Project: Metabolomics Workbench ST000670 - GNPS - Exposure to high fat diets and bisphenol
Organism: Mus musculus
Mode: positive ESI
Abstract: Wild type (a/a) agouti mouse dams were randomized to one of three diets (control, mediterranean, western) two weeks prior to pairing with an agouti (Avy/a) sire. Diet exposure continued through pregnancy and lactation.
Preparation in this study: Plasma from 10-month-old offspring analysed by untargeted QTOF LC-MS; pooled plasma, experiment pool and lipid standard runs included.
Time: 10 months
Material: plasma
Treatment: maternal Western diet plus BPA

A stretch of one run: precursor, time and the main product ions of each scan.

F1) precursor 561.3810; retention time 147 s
146.9815 -> 24
342.3070 -> 70
444.2597 -> 22
487.2780 -> 132
488.2820 -> 797
545.4020 -> 42
547.3550 -> 1000
561.3747 -> 471

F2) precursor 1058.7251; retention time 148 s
184.0733 -> 25
506.3578 -> 53
524.3694 -> 427
546.3494 -> 47
627.4668 -> 28
1047.7318 -> 1000
1048.7333 -> 126
1058.7184 -> 37

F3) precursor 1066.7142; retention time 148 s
524.3686 -> 70
538.3853 -> 17
546.3494 -> 27
805.0272 -> 27
982.5817 -> 18
1047.7350 -> 171
1048.7334 -> 64
1058.7217 -> 486
1059.2228 -> 599
1066.7100 -> 1000

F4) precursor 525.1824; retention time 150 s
86.0977 -> 46
104.1077 -> 243
105.1108 -> 71
124.9998 -> 74
184.0730 -> 1000
185.0758 -> 337
258.1096 -> 32
342.3078 -> 72
506.3591 -> 67
507.3630 -> 692

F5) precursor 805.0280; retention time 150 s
104.1070 -> 81
184.0729 -> 442
185.0761 -> 116
342.3071 -> 44
506.3586 -> 70
507.3622 -> 163
524.3674 -> 47
525.3705 -> 391
543.3441 -> 84
805.0256 -> 1000

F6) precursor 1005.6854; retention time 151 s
506.3596 -> 24
524.3690 -> 1000
805.0245 -> 132
805.5260 -> 104
1005.6840 -> 347

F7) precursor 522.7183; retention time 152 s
184.0728 -> 116
482.3202 -> 24
501.3748 -> 1000
504.3400 -> 26

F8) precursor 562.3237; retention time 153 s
104.1067 -> 40
146.9819 -> 24
341.3034 -> 102
487.2784 -> 919
503.2530 -> 174
546.3512 -> 792
562.3250 -> 1000

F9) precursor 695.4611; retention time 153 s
59.0617 -> 204
184.0726 -> 22
487.2762 -> 106
503.2506 -> 182
546.3532 -> 129
562.3239 -> 1000
562.3982 -> 25
580.5343 -> 38
660.4099 -> 30
695.4597 -> 64

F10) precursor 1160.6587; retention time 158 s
337.0229 -> 34
393.0850 -> 31
469.1169 -> 21
524.3690 -> 1000
525.1771 -> 94
581.2413 -> 205
637.3030 -> 126
1160.6652 -> 139

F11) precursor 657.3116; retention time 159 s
528.1879 -> 45
531.2684 -> 118
581.2399 -> 69
582.2440 -> 50
583.2477 -> 107
584.2500 -> 274
637.3038 -> 157
638.3068 -> 138
639.3092 -> 112
640.3129 -> 1000

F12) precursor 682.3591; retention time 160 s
525.1788 -> 18
581.2404 -> 79
637.3030 -> 173
659.2851 -> 179
680.1702 -> 6
682.3612 -> 1000

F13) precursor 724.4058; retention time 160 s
88.0757 -> 7
88.1130 -> 192
393.0849 -> 6
525.1788 -> 19
581.2424 -> 65
637.3030 -> 106
657.3135 -> 5
682.3610 -> 245
724.4080 -> 1000

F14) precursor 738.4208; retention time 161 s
102.0911 -> 29
102.1278 -> 197
525.1768 -> 29
581.2403 -> 112
637.3030 -> 308
659.2859 -> 16
724.4064 -> 604
735.2783 -> 13
738.4171 -> 1000

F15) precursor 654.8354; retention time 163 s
337.0230 -> 66
393.0856 -> 63
469.1156 -> 36
525.1783 -> 187
526.1821 -> 102
581.2398 -> 615
582.2437 -> 394
637.3017 -> 751
638.3054 -> 1000

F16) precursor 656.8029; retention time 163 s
525.1769 -> 158
526.1805 -> 153
581.2397 -> 343
582.2435 -> 419
583.2463 -> 408
584.2487 -> 156
637.3018 -> 421
638.3058 -> 275
639.3096 -> 1000
640.3115 -> 534

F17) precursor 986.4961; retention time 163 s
581.2404 -> 217
583.2461 -> 247
637.3018 -> 1000
638.3054 -> 208
639.3095 -> 344
640.3109 -> 240
654.3295 -> 209
659.2830 -> 287
682.3589 -> 884
683.3628 -> 178

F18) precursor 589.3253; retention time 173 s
59.0626 -> 393
119.0850 -> 42
263.1262 -> 90
397.1987 -> 108
411.1774 -> 51
531.2711 -> 837
538.3822 -> 37
576.3311 -> 341
576.3983 -> 65
589.3256 -> 1000

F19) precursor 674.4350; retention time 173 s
184.0724 -> 205
531.2742 -> 162
559.1674 -> 164
589.3265 -> 365
614.1814 -> 1000
616.1747 -> 595
618.1772 -> 952
618.3472 -> 143
618.3765 -> 290
674.4341 -> 685

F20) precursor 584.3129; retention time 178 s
159.0790 -> 298
175.0146 -> 64
184.0725 -> 38
231.0760 -> 60
253.1203 -> 39
478.3270 -> 49
483.1909 -> 124
496.3384 -> 376
539.2535 -> 974
584.3105 -> 1000

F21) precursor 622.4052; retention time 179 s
159.0793 -> 68
184.0722 -> 333
429.3703 -> 58
483.1917 -> 115
496.3366 -> 35
539.2537 -> 504
584.3137 -> 555
584.4585 -> 42
587.4301 -> 80
622.4059 -> 1000

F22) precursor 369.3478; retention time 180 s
119.0829 -> 170
145.0993 -> 167
161.1329 -> 176
171.0882 -> 45
195.0146 -> 266
197.1460 -> 195
339.2893 -> 470
369.3525 -> 1000

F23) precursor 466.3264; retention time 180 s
149.0226 -> 126
294.3152 -> 349
379.1554 -> 103
391.2855 -> 245
436.2910 -> 111
436.3322 -> 111
436.3514 -> 369
448.3210 -> 112
449.4050 -> 150
466.3253 -> 1000

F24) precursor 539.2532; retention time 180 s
104.1071 -> 169
159.0792 -> 434
184.0740 -> 848
185.0742 -> 170
294.3129 -> 218
448.3106 -> 209
466.2948 -> 213
466.3285 -> 839
483.1749 -> 186
539.2517 -> 1000

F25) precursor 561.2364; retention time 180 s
159.0804 -> 106
357.0609 -> 73
371.1021 -> 122
371.2274 -> 102
373.1009 -> 184
531.2746 -> 1000
539.2531 -> 647
539.3792 -> 153
556.2693 -> 146
561.2370 -> 253

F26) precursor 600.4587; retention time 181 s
373.1040 -> 219
483.1922 -> 243
531.2711 -> 1000
539.2540 -> 563
539.3834 -> 276
556.2614 -> 180
561.1250 -> 262
561.2353 -> 815
561.3663 -> 372
600.4584 -> 764

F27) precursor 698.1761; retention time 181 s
521.1417 -> 34
557.1617 -> 152
557.1860 -> 44
614.2238 -> 31
616.1735 -> 1000
626.3565 -> 143
638.1528 -> 37
656.1591 -> 275
676.2283 -> 121
698.1708 -> 64

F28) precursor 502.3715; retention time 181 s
57.0726 -> 69
127.1088 -> 101
141.0896 -> 63
159.1048 -> 34
227.1807 -> 41
313.2005 -> 101
327.2514 -> 540
341.2303 -> 1000
369.2572 -> 42
502.3690 -> 817

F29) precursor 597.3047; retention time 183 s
119.0843 -> 27
263.1266 -> 108
307.1165 -> 27
397.2004 -> 98
411.1748 -> 56
531.2720 -> 1000
576.3282 -> 304
597.3080 -> 34

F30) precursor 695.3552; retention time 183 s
59.0617 -> 73
531.2756 -> 350
559.1676 -> 118
573.3105 -> 72
576.3214 -> 122
618.1796 -> 1000
618.3470 -> 140
618.3790 -> 693
678.2441 -> 153
695.3569 -> 335

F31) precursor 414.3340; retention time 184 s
119.0836 -> 40
275.2587 -> 528
284.2933 -> 862
284.3180 -> 61
284.8669 -> 41
396.3285 -> 673
397.1957 -> 278
397.2941 -> 217
397.3413 -> 193
414.3366 -> 1000

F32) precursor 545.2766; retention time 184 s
165.0299 -> 124
183.0438 -> 183
229.0011 -> 598
275.2596 -> 103
284.2921 -> 282
379.1056 -> 186
396.3238 -> 624
414.2643 -> 147
414.3376 -> 382
435.1677 -> 1000

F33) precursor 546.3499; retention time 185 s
165.0273 -> 152
183.0407 -> 199
229.0013 -> 565
284.2933 -> 158
396.3210 -> 123
414.3326 -> 165
435.1663 -> 1000
436.1677 -> 260
487.2768 -> 248
546.3482 -> 714

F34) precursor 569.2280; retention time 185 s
229.0021 -> 81
414.3312 -> 52
435.1678 -> 223
436.1684 -> 107
487.2798 -> 140
545.2837 -> 70
545.3569 -> 34
546.2809 -> 47
546.3466 -> 285
569.2255 -> 1000

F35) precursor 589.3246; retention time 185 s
59.0621 -> 568
435.1707 -> 16
436.1677 -> 23
487.2728 -> 19
545.2654 -> 29
546.3522 -> 38
569.2261 -> 407
569.3424 -> 24
569.5560 -> 16
589.3248 -> 1000

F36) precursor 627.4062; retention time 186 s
165.0903 -> 287
219.1734 -> 222
429.3664 -> 23
431.3877 -> 1000
432.3896 -> 30
434.3965 -> 26
569.2266 -> 23
589.3206 -> 49
607.4165 -> 133
624.4449 -> 585

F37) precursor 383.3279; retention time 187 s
323.2241 -> 81
323.2380 -> 30
327.2889 -> 60
328.0838 -> 45
341.2041 -> 27
341.2353 -> 761
359.2444 -> 628
373.2590 -> 23
377.2552 -> 34
383.3299 -> 1000

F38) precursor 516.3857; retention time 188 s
67.0563 -> 33
184.0720 -> 181
276.2593 -> 36
327.2542 -> 359
355.2469 -> 1000
413.2662 -> 188
478.3247 -> 43
496.3381 -> 791
496.4086 -> 37
516.3864 -> 600

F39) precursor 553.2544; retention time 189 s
124.9976 -> 5
184.0719 -> 160
185.0754 -> 34
327.2530 -> 18
355.2467 -> 55
419.1792 -> 28
496.3355 -> 19
516.3847 -> 38
535.3934 -> 14
553.2538 -> 1000

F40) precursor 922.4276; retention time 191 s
367.2809 -> 498
521.1374 -> 36
594.1674 -> 57
612.1745 -> 16
626.1613 -> 18
638.1590 -> 35
651.5393 -> 19
656.1685 -> 771
711.5714 -> 37
922.4302 -> 1000

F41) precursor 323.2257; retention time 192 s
56.9684 -> 197
71.9550 -> 37
277.0874 -> 72
323.2229 -> 1000

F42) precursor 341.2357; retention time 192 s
152.0611 -> 34
271.2645 -> 123
323.2285 -> 33
327.0785 -> 170
327.1784 -> 25
327.2384 -> 33
327.2896 -> 1000
341.2328 -> 318

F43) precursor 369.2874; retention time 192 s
226.0814 -> 10
323.2080 -> 12
327.0757 -> 54
327.2435 -> 8
327.2900 -> 232
341.0932 -> 34
341.2393 -> 165
359.2404 -> 75
359.2564 -> 17
369.2866 -> 1000

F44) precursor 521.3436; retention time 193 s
341.2337 -> 123
345.2280 -> 52
359.2429 -> 96
377.2317 -> 74
383.2797 -> 69
439.3183 -> 210
443.2668 -> 150
459.2518 -> 147
518.3201 -> 325
521.3417 -> 1000

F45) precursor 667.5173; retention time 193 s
203.1421 -> 45
219.1738 -> 1000
327.2210 -> 36
341.2343 -> 38
345.2312 -> 30
552.3999 -> 40
580.3698 -> 43
597.3998 -> 372
607.4960 -> 46
667.5180 -> 267

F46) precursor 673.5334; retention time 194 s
219.1730 -> 316
327.2195 -> 146
329.2415 -> 1000
341.2324 -> 143
367.2798 -> 163
597.3996 -> 393
607.4932 -> 182
614.1833 -> 120
667.5125 -> 667
673.5302 -> 398

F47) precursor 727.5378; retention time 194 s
327.2206 -> 45
329.2415 -> 50
341.2366 -> 42
345.2295 -> 39
383.2491 -> 37
443.2664 -> 153
607.4956 -> 72
667.5163 -> 726
719.5589 -> 1000
727.5383 -> 94

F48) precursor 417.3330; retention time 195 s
199.0718 -> 68
203.1746 -> 57
299.1656 -> 104
350.3051 -> 558
353.3156 -> 238
353.3326 -> 121
381.3185 -> 204
399.2484 -> 145
399.3265 -> 1000
417.3340 -> 165

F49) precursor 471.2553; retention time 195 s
241.1934 -> 85
350.3040 -> 267
353.3275 -> 103
381.3228 -> 98
399.3266 -> 506
413.2596 -> 74
417.2382 -> 326
417.3344 -> 75
417.3669 -> 75
471.2537 -> 1000

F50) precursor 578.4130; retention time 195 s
184.0732 -> 778
353.3232 -> 84
399.3250 -> 200
417.2492 -> 63
417.3237 -> 86
471.2299 -> 68
471.2546 -> 487
471.3203 -> 91
471.3377 -> 51
578.4149 -> 1000

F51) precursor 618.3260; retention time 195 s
166.0217 -> 24
219.1738 -> 54
384.1884 -> 50
471.2538 -> 30
578.4095 -> 43
578.4282 -> 23
602.3522 -> 1000
602.4735 -> 25
618.3288 -> 826

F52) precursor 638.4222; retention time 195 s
59.0622 -> 149
384.1885 -> 41
559.1668 -> 45
578.4068 -> 41
593.3490 -> 22
602.3559 -> 610
618.1793 -> 242
618.3289 -> 1000
621.3109 -> 47
638.4239 -> 367

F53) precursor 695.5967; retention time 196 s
350.3036 -> 56
351.3061 -> 1000
580.5325 -> 31
602.3538 -> 118
618.1767 -> 53
618.3288 -> 258
638.3099 -> 46
638.4258 -> 312
654.1651 -> 27
695.5983 -> 300

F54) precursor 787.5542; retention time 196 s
345.2320 -> 107
351.3073 -> 1000
443.2680 -> 475
618.3228 -> 106
638.4291 -> 103
667.5168 -> 117
695.3558 -> 129
695.6036 -> 333
727.5348 -> 222
787.5506 -> 698

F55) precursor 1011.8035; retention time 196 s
327.2197 -> 57
345.2315 -> 62
351.3069 -> 86
401.2555 -> 54
443.2672 -> 209
653.4999 -> 62
667.5179 -> 1000
727.5402 -> 220
787.5500 -> 364
1011.8082 -> 932

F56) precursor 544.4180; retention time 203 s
184.0724 -> 119
317.2823 -> 121
317.3099 -> 30
328.3267 -> 25
334.1478 -> 18
334.3076 -> 164
341.2366 -> 71
485.2623 -> 94
527.4401 -> 18
544.4196 -> 1000

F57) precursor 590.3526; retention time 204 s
104.1061 -> 29
341.2305 -> 78
369.3339 -> 29
400.2736 -> 53
531.2853 -> 161
534.3923 -> 158
552.4028 -> 844
555.4193 -> 54
557.4180 -> 257
590.3542 -> 1000

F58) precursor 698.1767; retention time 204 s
341.2350 -> 51
521.1391 -> 134
531.2828 -> 91
552.4022 -> 146
590.3576 -> 473
590.4538 -> 64
637.3144 -> 62
638.3063 -> 271
656.1688 -> 1000
698.1773 -> 382

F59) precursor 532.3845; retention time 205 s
119.0865 -> 61
203.1363 -> 33
219.0570 -> 96
279.0949 -> 82
301.1410 -> 68
327.2523 -> 125
371.2411 -> 270
413.2658 -> 1000
413.2926 -> 99
532.3858 -> 125

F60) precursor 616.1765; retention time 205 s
184.0742 -> 12
413.2614 -> 6
498.1462 -> 17
555.1738 -> 7
557.1624 -> 138
560.4030 -> 17
578.4185 -> 175
614.1835 -> 30
614.4333 -> 7
616.1754 -> 1000

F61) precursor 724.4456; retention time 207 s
88.1125 -> 83
184.0720 -> 22
581.2781 -> 16
616.1767 -> 16
617.1753 -> 15
618.1779 -> 120
637.3080 -> 187
654.3242 -> 12
678.4666 -> 202
724.4352 -> 1000

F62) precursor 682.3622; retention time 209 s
353.1853 -> 32
581.2388 -> 14
581.2759 -> 37
614.1741 -> 13
637.3406 -> 357
659.2930 -> 544
665.3458 -> 24
677.2977 -> 74
680.1903 -> 14
682.3630 -> 1000

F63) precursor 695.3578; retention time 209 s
59.0623 -> 74
353.1855 -> 17
580.5328 -> 25
581.2801 -> 34
637.3404 -> 232
659.2826 -> 45
659.3184 -> 34
677.4559 -> 12
682.3611 -> 490
695.3531 -> 1000

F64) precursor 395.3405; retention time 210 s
251.1242 -> 66
284.2948 -> 251
341.0916 -> 112
341.2877 -> 58
363.1830 -> 40
363.2491 -> 660
363.2892 -> 30
363.3161 -> 59
378.3183 -> 121
395.3421 -> 1000

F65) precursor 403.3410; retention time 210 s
170.0980 -> 31
267.2699 -> 26
341.0967 -> 36
363.2502 -> 195
363.2724 -> 38
378.3175 -> 196
385.3284 -> 77
394.0846 -> 23
395.3415 -> 1000
403.3397 -> 127

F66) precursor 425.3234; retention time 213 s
121.0267 -> 21
149.0224 -> 1000
167.0324 -> 79
279.1579 -> 40
391.2825 -> 204
425.3207 -> 193

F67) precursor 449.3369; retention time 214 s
59.0621 -> 1000
149.0219 -> 308
167.0352 -> 102
191.0717 -> 46
209.0838 -> 23
279.1562 -> 88
391.2823 -> 536
425.3232 -> 42
436.3408 -> 652
449.3349 -> 461

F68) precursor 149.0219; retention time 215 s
65.0427 -> 341
121.0286 -> 431
121.0469 -> 197
132.0748 -> 39
149.0224 -> 1000

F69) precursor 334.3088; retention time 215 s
109.1048 -> 122
149.0221 -> 595
173.0531 -> 128
195.0157 -> 454
195.0496 -> 367
219.0560 -> 872
237.1036 -> 240
279.0928 -> 1000
317.2763 -> 173
334.3064 -> 401

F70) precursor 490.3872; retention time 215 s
100.1119 -> 334
149.0321 -> 148
195.0523 -> 102
219.0560 -> 389
219.0697 -> 108
279.0928 -> 1000
279.1804 -> 121
317.2749 -> 129
317.2957 -> 173
334.3112 -> 310

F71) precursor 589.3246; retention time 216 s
59.0617 -> 86
327.2520 -> 267
355.2457 -> 1000
531.2730 -> 337
537.3734 -> 161
541.4102 -> 267
558.4366 -> 64
559.4669 -> 83
576.3251 -> 137
589.3240 -> 336

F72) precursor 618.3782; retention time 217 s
88.1121 -> 22
498.1446 -> 26
557.1611 -> 166
559.1754 -> 28
616.1738 -> 1000
618.3782 -> 49

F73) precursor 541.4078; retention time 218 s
263.1281 -> 119
327.2513 -> 146
342.2376 -> 68
355.2509 -> 390
369.2628 -> 176
411.1784 -> 67
413.2663 -> 1000
413.2923 -> 74
530.3928 -> 76
531.2730 -> 698

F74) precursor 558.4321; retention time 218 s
177.1094 -> 125
235.1417 -> 135
301.1452 -> 131
327.2536 -> 157
355.2473 -> 898
413.2657 -> 1000
530.4207 -> 318
531.2788 -> 145
541.4063 -> 592
558.4316 -> 426

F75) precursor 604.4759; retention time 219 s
104.1078 -> 29
184.0725 -> 273
327.2515 -> 124
355.2485 -> 401
377.2303 -> 101
521.3453 -> 448
541.4047 -> 33
581.4017 -> 1000
581.8150 -> 31
586.4283 -> 102

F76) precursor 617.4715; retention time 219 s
59.0629 -> 74
184.0721 -> 89
355.2482 -> 178
521.3427 -> 102
558.1655 -> 407
581.4016 -> 332
586.4243 -> 56
604.3879 -> 120
604.4324 -> 1000
617.4689 -> 455

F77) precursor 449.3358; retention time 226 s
59.0622 -> 1000
149.0225 -> 235
167.0337 -> 42
191.0700 -> 26
279.1601 -> 111
381.2954 -> 53
391.2826 -> 595
436.3406 -> 662
436.3724 -> 27
449.3359 -> 641

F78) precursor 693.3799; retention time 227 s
59.0632 -> 86
184.0710 -> 12
391.2819 -> 63
436.3401 -> 84
449.3366 -> 255
632.1599 -> 13
633.1790 -> 107
651.1846 -> 17
691.1779 -> 18
693.3771 -> 1000

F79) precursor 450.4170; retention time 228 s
59.0622 -> 153
60.0833 -> 28
89.0593 -> 22
151.0963 -> 37
177.1270 -> 27
347.3127 -> 149
365.3203 -> 60
383.3303 -> 159
401.3404 -> 1000
433.3867 -> 47

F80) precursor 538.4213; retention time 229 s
104.1067 -> 45
124.9994 -> 10
184.0722 -> 55
341.2316 -> 89
355.2827 -> 62
369.2632 -> 118
520.4099 -> 9
530.4020 -> 157
536.7082 -> 8
538.4205 -> 1000

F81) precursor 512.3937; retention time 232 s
177.0905 -> 386
327.1977 -> 290
374.2818 -> 87
379.3537 -> 203
421.3661 -> 445
449.3613 -> 181
467.3708 -> 180
477.3579 -> 273
495.3645 -> 270
512.3975 -> 1000

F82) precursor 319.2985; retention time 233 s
67.0556 -> 145
81.0717 -> 40
123.1165 -> 172
137.1296 -> 259
319.2961 -> 1000

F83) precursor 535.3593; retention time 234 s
184.0710 -> 203
413.2651 -> 1000
414.2649 -> 191
453.3302 -> 131
475.2954 -> 100
478.3617 -> 344
496.3325 -> 229
496.3531 -> 252
496.3703 -> 591
535.3593 -> 832

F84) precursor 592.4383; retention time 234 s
184.0741 -> 379
413.2527 -> 80
413.2727 -> 87
496.3473 -> 96
496.3770 -> 120
535.3651 -> 124
548.4047 -> 67
564.4353 -> 1000
566.4158 -> 720
574.4133 -> 69

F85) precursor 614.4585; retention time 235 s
133.0649 -> 55
177.0900 -> 573
415.2324 -> 75
496.3715 -> 51
535.3608 -> 66
555.1655 -> 51
564.4349 -> 141
566.4144 -> 132
592.4286 -> 304
614.4602 -> 1000

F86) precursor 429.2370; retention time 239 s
59.0663 -> 39
130.1566 -> 39
296.3065 -> 23
341.0926 -> 182
341.1804 -> 31
341.2773 -> 25
341.3525 -> 795
345.2873 -> 50
384.3354 -> 30
429.2382 -> 1000

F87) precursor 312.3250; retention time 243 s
149.0230 -> 76
154.0765 -> 21
195.0179 -> 73
195.0529 -> 30
205.0841 -> 15
219.0552 -> 105
237.0620 -> 23
279.0911 -> 132
284.2908 -> 14
312.3262 -> 1000

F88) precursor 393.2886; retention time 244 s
149.0223 -> 1000
150.0258 -> 753
151.0278 -> 483
167.0320 -> 135
168.0378 -> 132
169.0372 -> 138
279.0957 -> 75
312.3249 -> 742
383.3293 -> 835
393.2850 -> 203

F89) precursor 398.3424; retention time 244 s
149.0230 -> 461
150.0259 -> 439
151.0264 -> 352
279.0910 -> 67
312.3224 -> 398
383.3296 -> 476
393.2824 -> 173
393.2919 -> 362
393.3504 -> 93
398.3391 -> 1000

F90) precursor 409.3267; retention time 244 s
149.0226 -> 1000
150.0255 -> 392
167.0321 -> 122
168.0368 -> 73
280.1604 -> 122
312.3290 -> 77
392.2885 -> 516
393.2896 -> 77
398.3412 -> 445
409.3281 -> 274

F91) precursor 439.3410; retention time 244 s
150.0252 -> 58
174.1474 -> 80
297.2734 -> 222
392.2867 -> 160
398.3419 -> 59
409.3250 -> 140
430.2419 -> 86
430.3278 -> 66
430.3875 -> 1000
439.3473 -> 112

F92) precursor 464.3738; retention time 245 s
74.0973 -> 239
315.3030 -> 302
333.3156 -> 511
351.3205 -> 373
377.3369 -> 161
395.3553 -> 153
421.3323 -> 280
430.3881 -> 744
439.3434 -> 1000
456.3657 -> 297

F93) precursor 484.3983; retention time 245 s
315.2969 -> 246
333.3168 -> 448
351.3288 -> 561
411.2635 -> 362
430.3857 -> 1000
439.3426 -> 882
456.3594 -> 310
464.3706 -> 230
464.3955 -> 322
484.3937 -> 628

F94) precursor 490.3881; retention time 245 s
100.1135 -> 526
218.0797 -> 168
333.3223 -> 249
351.3288 -> 298
411.2644 -> 816
430.3851 -> 259
439.3333 -> 428
467.3309 -> 147
484.3873 -> 1000
490.3940 -> 201

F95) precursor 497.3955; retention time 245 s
59.0626 -> 519
333.3229 -> 577
411.2664 -> 401
415.2655 -> 362
430.3822 -> 779
464.3698 -> 341
484.3759 -> 1000
484.3963 -> 870
490.2509 -> 437
490.3930 -> 700

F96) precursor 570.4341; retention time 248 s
133.0635 -> 66
177.0901 -> 697
371.2058 -> 125
413.2637 -> 16
570.4343 -> 1000

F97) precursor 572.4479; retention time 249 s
355.2466 -> 55
355.2825 -> 96
377.2296 -> 25
383.2784 -> 65
405.2553 -> 49
414.2661 -> 25
489.2479 -> 22
544.4140 -> 104
549.3734 -> 1000
572.4494 -> 401

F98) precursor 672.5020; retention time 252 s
133.0646 -> 22
177.0892 -> 323
383.3284 -> 55
413.2681 -> 30
459.2587 -> 35
571.2482 -> 38
571.3928 -> 566
614.1813 -> 25
655.3902 -> 20
672.5032 -> 1000

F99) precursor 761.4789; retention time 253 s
177.0898 -> 121
184.0720 -> 129
219.1728 -> 939
459.2619 -> 89
614.1755 -> 40
672.4302 -> 45
672.5010 -> 869
701.3915 -> 67
744.4471 -> 92
761.4846 -> 1000

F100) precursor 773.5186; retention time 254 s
219.1731 -> 113
728.4601 -> 21
745.4855 -> 128
773.5187 -> 1000

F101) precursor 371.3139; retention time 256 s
55.0566 -> 217
57.0674 -> 83
59.0623 -> 124
71.0876 -> 139
111.0433 -> 347
111.0511 -> 116
129.0559 -> 1000
147.0639 -> 412
241.1770 -> 284
371.3092 -> 669

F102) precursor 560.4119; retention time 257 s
353.2709 -> 233
355.2854 -> 572
371.2398 -> 556
371.2793 -> 350
371.3117 -> 312
383.3128 -> 356
399.2705 -> 812
416.2722 -> 271
416.3698 -> 413
560.4099 -> 1000

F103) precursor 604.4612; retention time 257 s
184.0724 -> 112
355.2481 -> 78
355.2823 -> 44
383.2780 -> 102
562.4229 -> 74
569.4395 -> 32
580.4322 -> 1000
586.4496 -> 34
604.4635 -> 59

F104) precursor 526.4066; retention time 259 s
133.0635 -> 161
177.0896 -> 938
184.0741 -> 30
327.1778 -> 198
327.2137 -> 37
413.2661 -> 19
509.3876 -> 56
526.4111 -> 1000

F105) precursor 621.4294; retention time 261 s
411.3448 -> 34
455.3334 -> 33
557.1620 -> 119
581.4406 -> 44
586.4468 -> 64
604.4567 -> 123
616.1740 -> 500
616.4764 -> 48
617.1734 -> 79
621.4301 -> 1000

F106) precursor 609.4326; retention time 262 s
184.0722 -> 23
195.0987 -> 12
355.2830 -> 16
377.2306 -> 22
377.2637 -> 13
405.2595 -> 27
549.3735 -> 364
588.4434 -> 35
606.4475 -> 329
609.4316 -> 1000

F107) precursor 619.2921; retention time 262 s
377.2291 -> 30
405.2607 -> 28
549.3748 -> 414
589.2877 -> 33
606.4500 -> 24
609.4308 -> 1000
619.2924 -> 170

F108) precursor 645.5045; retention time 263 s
59.0624 -> 132
468.3749 -> 23
549.3748 -> 40
609.4312 -> 83
610.4692 -> 27
619.1845 -> 67
619.2919 -> 104
619.4097 -> 22
619.4775 -> 28
645.5025 -> 1000

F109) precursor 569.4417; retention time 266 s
355.2477 -> 132
355.2804 -> 60
372.0997 -> 36
383.2808 -> 107
383.3107 -> 22
393.2594 -> 49
465.3215 -> 102
565.3377 -> 44
565.3611 -> 40
565.4042 -> 1000

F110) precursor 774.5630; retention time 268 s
184.0721 -> 226
223.0611 -> 15
299.0615 -> 18
538.3998 -> 18
563.5382 -> 12
756.5507 -> 542
774.5569 -> 1000

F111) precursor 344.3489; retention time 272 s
212.1958 -> 15
282.2857 -> 13
303.3011 -> 48
305.3071 -> 21
321.3172 -> 61
323.3218 -> 48
327.0749 -> 53
338.3411 -> 314
340.3482 -> 260
344.3484 -> 1000

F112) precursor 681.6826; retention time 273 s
303.3031 -> 82
321.3132 -> 157
338.3405 -> 491
344.3494 -> 1000
675.6736 -> 56
681.6793 -> 286

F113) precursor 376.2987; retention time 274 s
303.3041 -> 122
321.3143 -> 213
338.3417 -> 1000
376.3004 -> 48

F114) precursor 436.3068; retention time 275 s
149.0221 -> 730
167.0328 -> 155
279.1578 -> 114
338.3401 -> 287
376.2896 -> 84
391.2828 -> 712
392.2830 -> 104
394.2971 -> 760
412.3092 -> 108
436.3085 -> 1000

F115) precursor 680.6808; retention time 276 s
59.0618 -> 102
184.0726 -> 314
343.3483 -> 902
344.3513 -> 43
436.3038 -> 39
614.1873 -> 55
621.3098 -> 210
663.4467 -> 49
673.5243 -> 1000
680.6857 -> 203

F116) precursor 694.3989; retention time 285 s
74.0979 -> 29
223.0504 -> 25
433.1529 -> 51
453.1200 -> 42
509.1818 -> 143
565.2435 -> 85
579.5329 -> 59
621.3092 -> 1000
666.3665 -> 500
694.3971 -> 209

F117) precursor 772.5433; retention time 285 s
184.0727 -> 185
433.1527 -> 23
453.1197 -> 30
509.1821 -> 73
565.2495 -> 44
621.3077 -> 1000
722.4271 -> 896
772.5472 -> 779

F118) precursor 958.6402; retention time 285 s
184.0737 -> 34
335.1767 -> 25
509.1832 -> 74
565.2484 -> 88
621.3096 -> 1000
722.4240 -> 62
772.5448 -> 280
958.6424 -> 436
